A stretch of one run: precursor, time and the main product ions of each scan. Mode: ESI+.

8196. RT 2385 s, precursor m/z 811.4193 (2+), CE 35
666.1119 11
679.8050 24
680.6555 31
722.3742 8
723.1713 8
736.5978 100
737.4896 23
788.1319 18
793.2449 8
794.0710 5
801.7924 6
1065.5078 6
1164.5718 16
1165.5400 9

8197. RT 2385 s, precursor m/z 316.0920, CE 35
219.2159 27
258.2700 53
260.9383 100
271.1471 31
273.2420 42
279.1486 33
285.8967 26
287.1494 36
288.1837 27
293.7340 59
295.8396 34
298.1285 63
301.1068 59
306.9028 66

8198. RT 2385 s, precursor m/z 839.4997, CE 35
521.5164 4
595.4719 16
613.4178 100
810.6844 7
811.4786 6
821.4518 16

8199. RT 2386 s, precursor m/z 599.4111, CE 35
221.2235 10
415.3145 6
441.3864 10
507.3261 100
563.2803 7
581.3842 23

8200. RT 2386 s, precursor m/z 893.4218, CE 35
333.3002 13
335.2570 7
355.0342 8
615.0233 100
633.1111 20

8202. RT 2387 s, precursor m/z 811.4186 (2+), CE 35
666.0139 13
679.9218 28
680.6176 28
722.6157 13
728.2149 6
736.5594 100
737.5284 23
787.8679 11
788.6318 10
793.2037 6
1065.5081 8
1164.5315 17
1165.5320 9
1221.6106 6

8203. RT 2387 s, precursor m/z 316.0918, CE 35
174.0724 10
206.2321 11
221.2449 11
230.1878 18
260.1365 16
261.0237 100
273.1405 85
286.3220 10
293.1822 60
296.0882 17
297.3632 44
298.1248 60
301.2260 19
307.1820 11

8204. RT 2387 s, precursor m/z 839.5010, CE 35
521.5238 5
595.5373 16
613.4933 100
810.8196 8
821.3880 15

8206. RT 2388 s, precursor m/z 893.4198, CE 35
333.2225 15
335.2686 7
355.1126 9
449.3619 5
597.1873 5
614.4668 19
615.2178 100
632.6749 8
633.3593 16

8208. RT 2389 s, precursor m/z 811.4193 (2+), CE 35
665.7892 6
666.5594 7
680.1016 51
681.0234 11
722.4807 10
723.1284 7
736.5921 100
737.5836 22
787.8774 10
788.5596 12
1065.4794 7
1164.5789 16
1165.5411 10
1221.6531 7

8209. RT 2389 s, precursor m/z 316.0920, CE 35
187.1928 34
222.2495 24
259.1693 19
260.8433 100
270.1286 21
274.8720 35
279.0377 27
279.7715 28
286.2070 29
287.7915 21
289.0024 39
294.0520 22
297.3649 81
302.7767 21

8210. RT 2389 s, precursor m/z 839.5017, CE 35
521.5022 6
559.2687 5
595.4222 18
613.4850 100
811.2767 10
821.5231 13

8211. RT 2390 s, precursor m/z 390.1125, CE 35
132.0551 10
298.1613 11
305.1126 10
307.9324 100
316.3183 15
321.8932 32
344.2865 12
345.9242 10
348.9684 23
354.2354 17
367.2782 17
371.3852 37
372.2189 25
381.3082 12

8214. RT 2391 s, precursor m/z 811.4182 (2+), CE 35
666.0899 11
680.1120 41
681.0093 8
722.5963 11
727.7397 4
736.5804 100
737.4828 19
788.1302 17
793.1882 7
801.7388 6
1065.5077 7
1164.5171 13
1165.5258 9
1221.5332 6

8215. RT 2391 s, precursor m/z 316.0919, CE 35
171.0963 19
189.9682 13
202.9125 17
250.0071 17
257.1100 19
261.0442 100
270.1313 18
273.2475 26
274.8508 35
283.2143 12
285.1678 11
288.9454 11
297.3054 29
298.0944 62

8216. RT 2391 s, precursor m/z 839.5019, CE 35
521.4854 5
559.1022 4
595.4434 18
613.4888 100
810.7336 11
811.5692 8
821.3929 17

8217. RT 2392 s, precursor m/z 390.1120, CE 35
132.1596 15
164.1648 23
288.8859 17
300.0797 16
307.9811 100
322.0064 16
349.0817 44
357.6960 15
366.9692 14
371.2462 37
372.1863 38
375.0921 18
376.2452 14
380.8576 13

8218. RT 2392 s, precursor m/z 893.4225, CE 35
333.1934 11
335.3134 6
355.0344 8
449.3149 4
597.0816 5
615.0556 100
632.7236 5
633.3482 14

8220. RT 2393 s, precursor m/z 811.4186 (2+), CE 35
666.0411 12
680.0944 47
681.0118 9
722.6038 10
736.6038 100
737.5364 15
788.0914 17
788.9997 5
793.1761 7
801.7101 5
1065.4413 7
1164.5703 15
1165.5601 9
1221.5764 6

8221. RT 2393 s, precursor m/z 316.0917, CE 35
134.9863 13
195.0403 10
261.0068 100
274.1514 9
275.1273 10
278.9927 11
283.3186 21
286.0151 11
287.3289 19
288.1949 19
297.3379 34
298.3088 21
304.1542 21
308.7413 10

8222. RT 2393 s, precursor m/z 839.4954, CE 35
521.4962 4
559.3206 4
595.4816 19
613.5288 100
810.7345 7
811.5428 8
821.3953 16

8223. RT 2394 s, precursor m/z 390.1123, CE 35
132.1262 21
164.0694 18
165.1208 28
308.0067 100
321.8824 15
331.1629 20
345.8838 20
349.0079 42
366.7022 40
371.4174 53
372.4047 91
375.1342 42
376.1093 14
380.8380 19

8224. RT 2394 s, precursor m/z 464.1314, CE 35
195.0901 30
209.1447 92
226.8680 29
252.1454 35
292.9948 33
383.0831 48
417.9858 33
422.1177 51
423.1234 99
435.1154 29
445.3795 100
446.1624 82
455.2122 27
456.7637 34

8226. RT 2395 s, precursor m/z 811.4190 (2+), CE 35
666.0397 12
680.0925 51
681.0534 8
722.3959 8
723.0796 10
736.5715 100
737.4924 21
788.1535 16
793.5576 8
801.6830 6
1065.4153 7
1164.5239 15
1165.5206 10
1221.6284 5

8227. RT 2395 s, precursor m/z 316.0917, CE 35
151.0758 21
183.8769 19
241.1147 33
251.2211 23
259.1872 51
260.9272 100
270.2302 15
279.1187 30
291.2177 16
294.1469 17
297.1757 52
298.0393 30
300.9337 31
308.8399 22

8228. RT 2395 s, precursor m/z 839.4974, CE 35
521.5505 5
595.4721 18
613.5141 100
810.7527 5
811.5626 5
821.5434 14

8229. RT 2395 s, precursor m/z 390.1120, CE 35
133.1615 17
307.3581 11
308.0012 47
319.8105 11
321.6668 14
343.7402 12
346.8653 12
349.0995 100
361.3330 14
366.8915 17
367.9891 10
371.2109 33
372.3624 39
375.0019 17

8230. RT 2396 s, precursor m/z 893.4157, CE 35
333.2752 16
335.2404 7
354.9745 10
449.1770 5
517.3217 4
597.0873 6
614.3077 12
615.1744 100
632.6277 6
633.2921 21

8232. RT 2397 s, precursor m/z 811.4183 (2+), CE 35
666.0858 13
679.8008 25
680.5863 34
722.7017 14
727.6893 7
736.5972 100
737.4893 20
788.1621 18
793.6345 9
802.0536 6
1065.4747 8
1164.5625 16
1165.5471 10
1221.5879 6

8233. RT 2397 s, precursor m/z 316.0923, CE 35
194.9886 17
250.1409 18
259.2303 18
260.7388 100
269.1612 9
270.2586 22
274.9394 12
279.1021 16
285.2320 9
288.1443 58
290.8851 10
300.7332 17
307.0121 12
308.6895 16

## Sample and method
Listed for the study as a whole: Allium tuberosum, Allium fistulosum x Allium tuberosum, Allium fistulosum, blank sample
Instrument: LTQ-FT (Thermo Fisher Scientific)
Sample: tissue: leaf; organism: Allium tuberosum; cultivar: Kinumidori
Project: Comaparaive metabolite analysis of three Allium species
